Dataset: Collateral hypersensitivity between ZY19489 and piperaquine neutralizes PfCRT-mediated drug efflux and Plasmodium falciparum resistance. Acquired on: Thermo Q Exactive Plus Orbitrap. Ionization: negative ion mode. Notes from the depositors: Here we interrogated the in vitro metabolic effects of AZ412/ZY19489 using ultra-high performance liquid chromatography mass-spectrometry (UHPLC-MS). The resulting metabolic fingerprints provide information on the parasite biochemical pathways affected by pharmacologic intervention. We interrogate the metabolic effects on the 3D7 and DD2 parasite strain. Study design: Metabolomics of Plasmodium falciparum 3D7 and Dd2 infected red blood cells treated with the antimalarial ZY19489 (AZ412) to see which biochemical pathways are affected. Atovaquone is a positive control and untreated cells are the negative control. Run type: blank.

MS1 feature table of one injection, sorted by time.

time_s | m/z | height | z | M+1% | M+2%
1076 | 553.057 | 6.7e4 | - | - | -
1076 | 282.135 | 3.6e5 | 1 | 14 | -
1076 | 509.287 | 3.5e5 | 1 | 30 | -
1076 | 368.150 | 2.0e5 | - | - | -
1076 | 481.292 | 1.9e5 | 1 | 27 | -
1076 | 502.179 | 1.7e5 | 1 | 26 | 30
1076 | 367.154 | 1.6e5 | - | - | -
1076 | 302.161 | 1.3e5 | - | - | -
1076 | 338.022 | 8.6e4 | - | - | -
1076 | 555.329 | 8.4e4 | - | - | -
1076 | 513.318 | 8.2e4 | - | - | -
1076 | 524.161 | 7.7e4 | - | - | -
1076 | 411.161 | 7.2e4 | - | - | -
1076 | 451.282 | 6.5e4 | - | - | -
1076 | 416.188 | 6.1e4 | - | - | -
1076 | 412.157 | 5.7e4 | - | - | -
1077 | 441.334 | 5.0e5 | 1 | 23 | -
1077 | 456.316 | 2.2e5 | - | - | -
1077 | 370.146 | 2.1e5 | - | - | -
1077 | 278.116 | 2.0e5 | 1 | 16 | 39
1077 | 402.176 | 1.4e5 | - | - | -
1077 | 369.149 | 1.3e5 | - | - | -
1077 | 497.287 | 1.1e5 | - | - | -
1077 | 539.334 | 1.0e5 | 1 | 25 | -
1077 | 324.122 | 9.4e4 | - | - | -
1077 | 553.350 | 7.6e4 | - | - | -
1077 | 427.282 | 7.1e4 | - | - | -
1077 | 425.266 | 7.1e4 | - | - | -
1077 | 552.439 | 6.2e4 | - | - | -
1077 | 462.297 | 6.0e4 | - | - | -
1077 | 402.250 | 5.8e4 | - | - | -
1077 | 537.318 | 5.4e4 | - | - | -
1077 | 467.277 | 1.8e5 | 1 | 28 | -
1077 | 466.329 | 9.4e4 | - | - | -
1077 | 275.021 | 7.9e4 | - | - | -
1077 | 724.414 | 6.9e4 | - | - | -
1077 | 507.288 | 6.3e4 | - | - | -
1078 | 527.407 | 3.6e5 | 1 | 29 | -
1078 | 424.091 | 3.5e5 | 1 | 17 | -
1078 | 385.271 | 3.2e5 | 1 | 24 | -
1078 | 413.306 | 2.0e5 | - | - | -
1078 | 509.323 | 1.6e5 | 1 | 31 | -
1078 | 345.189 | 1.4e5 | - | - | -
1078 | 484.339 | 1.0e5 | 1 | 35 | -
1078 | 401.176 | 6.8e4 | - | - | -
1078 | 366.140 | 6.4e4 | - | - | -
1078 | 470.324 | 6.4e4 | - | - | -
1078 | 527.334 | 6.0e4 | - | - | -
1078 | 486.319 | 5.9e4 | - | - | -
1078 | 505.329 | 5.5e4 | - | - | -
1078 | 580.434 | 5.5e4 | - | - | -
1078 | 270.135 | 4.6e5 | 1 | 15 | -
1078 | 330.177 | 4.2e5 | - | - | -
1078 | 404.169 | 4.2e5 | 1 | 10 | 8
1078 | 403.172 | 3.9e5 | - | - | -
1078 | 400.234 | 3.5e5 | 1 | 22 | -
1078 | 473.323 | 3.3e5 | 1 | 26 | -
1078 | 346.185 | 3.0e5 | 1 | 13 | -
1078 | 566.454 | 2.7e5 | 1 | 34 | -
1078 | 288.163 | 2.6e5 | - | - | -
1078 | 450.298 | 2.4e5 | 1 | 25 | -
1078 | 439.282 | 2.4e5 | 1 | 23 | -
1078 | 413.303 | 2.3e5 | - | - | -
1078 | 611.314 | 2.2e5 | 1 | 28 | -
1078 | 610.318 | 2.2e5 | - | - | -
1078 | 374.177 | 2.0e5 | - | - | -
1078 | 290.158 | 2.0e5 | 1 | 14 | -
1078 | 386.255 | 2.0e5 | 1 | 27 | -
1078 | 284.151 | 1.9e5 | - | - | -
1078 | 322.133 | 1.8e5 | - | - | -
1078 | 523.339 | 1.8e5 | 1 | 28 | -
1078 | 399.251 | 1.7e5 | 1 | 25 | -
1078 | 373.181 | 1.6e5 | - | - | -
1078 | 358.169 | 1.6e5 | - | - | -
1078 | 511.339 | 1.5e5 | - | - | -
1078 | 483.308 | 1.5e5 | - | - | -
1078 | 336.161 | 1.4e5 | - | - | -
1078 | 567.307 | 1.3e5 | 1 | 30 | -
1078 | 467.313 | 1.3e5 | - | - | -
1078 | 459.308 | 1.2e5 | - | - | -
1078 | 471.344 | 1.2e5 | 1 | 29 | -
1078 | 494.324 | 1.2e5 | 1 | 33 | -
1078 | 468.344 | 1.1e5 | 1 | 29 | -
1078 | 520.292 | 1.1e5 | - | - | -
1078 | 262.122 | 1.0e5 | - | - | -
1078 | 454.328 | 9.8e4 | 1 | 42 | -
1078 | 566.311 | 9.2e4 | - | - | -
1078 | 429.278 | 8.6e4 | 1 | 30 | -
1078 | 541.350 | 8.6e4 | - | - | -
1078 | 524.371 | 8.5e4 | - | - | -
1078 | 509.360 | 8.4e4 | - | - | -
1078 | 441.298 | 7.5e4 | - | - | -
1078 | 483.344 | 7.3e4 | - | - | -
1078 | 485.324 | 7.0e4 | - | - | -
1078 | 284.104 | 6.7e4 | - | - | -
1078 | 412.213 | 6.6e4 | - | - | -
1078 | 415.193 | 6.5e4 | - | - | -
1078 | 512.334 | 6.4e4 | - | - | -
1078 | 609.322 | 6.2e4 | - | - | -
1078 | 418.184 | 6.0e4 | - | - | -
